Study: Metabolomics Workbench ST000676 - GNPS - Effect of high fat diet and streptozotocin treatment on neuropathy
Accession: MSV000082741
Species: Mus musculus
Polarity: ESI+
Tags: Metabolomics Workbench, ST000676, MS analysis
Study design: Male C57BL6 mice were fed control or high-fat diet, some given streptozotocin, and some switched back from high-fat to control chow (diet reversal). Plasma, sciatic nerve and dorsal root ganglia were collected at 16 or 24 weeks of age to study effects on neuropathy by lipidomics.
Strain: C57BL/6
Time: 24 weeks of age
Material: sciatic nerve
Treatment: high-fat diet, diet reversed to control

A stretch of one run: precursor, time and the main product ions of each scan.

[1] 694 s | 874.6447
[689.6437, 100] / [575.5039, 86] / [601.5195, 59] / [577.5180, 49] / [603.5324, 25] / [184.0724, 11] / [857.7628, 11] / [575.5739, 6] / [576.5090, 3] / [185.0769, 3] / [603.6096, 2] / [871.9841, 2]

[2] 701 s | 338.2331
[59.0623, 100] / [60.0828, 40] / [60.0649, 15] / [321.3130, 14] / [279.1565, 12] / [149.0232, 11] / [88.1116, 6] / [256.2624, 6] / [205.0852, 6] / [296.1914, 5] / [321.1347, 5] / [303.3058, 5] / [237.1590, 4] / [97.1001, 4] / [278.9478, 3] / [279.0920, 3] / [278.1692, 3] / [321.2040, 3]

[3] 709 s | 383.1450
[301.1408, 100] / [383.1454, 10]

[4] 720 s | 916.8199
[916.8195, 100] / [617.6240, 14] / [829.5688, 11] / [617.5446, 8] / [858.6977, 8] / [645.6546, 6] / [603.5353, 5] / [834.6682, 4] / [561.5620, 3] / [589.5931, 3] / [601.5217, 2] / [899.8798, 2] / [59.0626, 2] / [856.5162, 2] / [899.7921, 2] / [612.8840, 2] / [899.9567, 2] / [631.6389, 1]

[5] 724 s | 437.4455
[377.1266, 100] / [261.0435, 31] / [339.2887, 28] / [437.4430, 26] / [88.1119, 20] / [392.2873, 15] / [217.0511, 13] / [149.0236, 8] / [419.2526, 6] / [378.1306, 5] / [279.0539, 5] / [150.0254, 5] / [377.1949, 4] / [235.0658, 4] / [395.1424, 3] / [350.3432, 3] / [377.2365, 3] / [160.9907, 2]

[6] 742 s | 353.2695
[74.0972, 100] / [75.1003, 25] / [248.9780, 11] / [280.1032, 4] / [292.9665, 4] / [335.2216, 3] / [270.1133, 3] / [336.3000, 3] / [59.0607, 3] / [270.9587, 3] / [146.9985, 3] / [292.8647, 3] / [252.1626, 3] / [317.2252, 3] / [311.2062, 2] / [319.2951, 2] / [274.8407, 2] / [128.9513, 2]

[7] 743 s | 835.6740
[835.6693, 100] / [776.5945, 11] / [652.5986, 5] / [748.4957, 2]

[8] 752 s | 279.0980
[149.0226, 100] / [205.0852, 36] / [121.0282, 28] / [93.0337, 7] / [57.0720, 5] / [65.0402, 5] / [149.8227, 3]
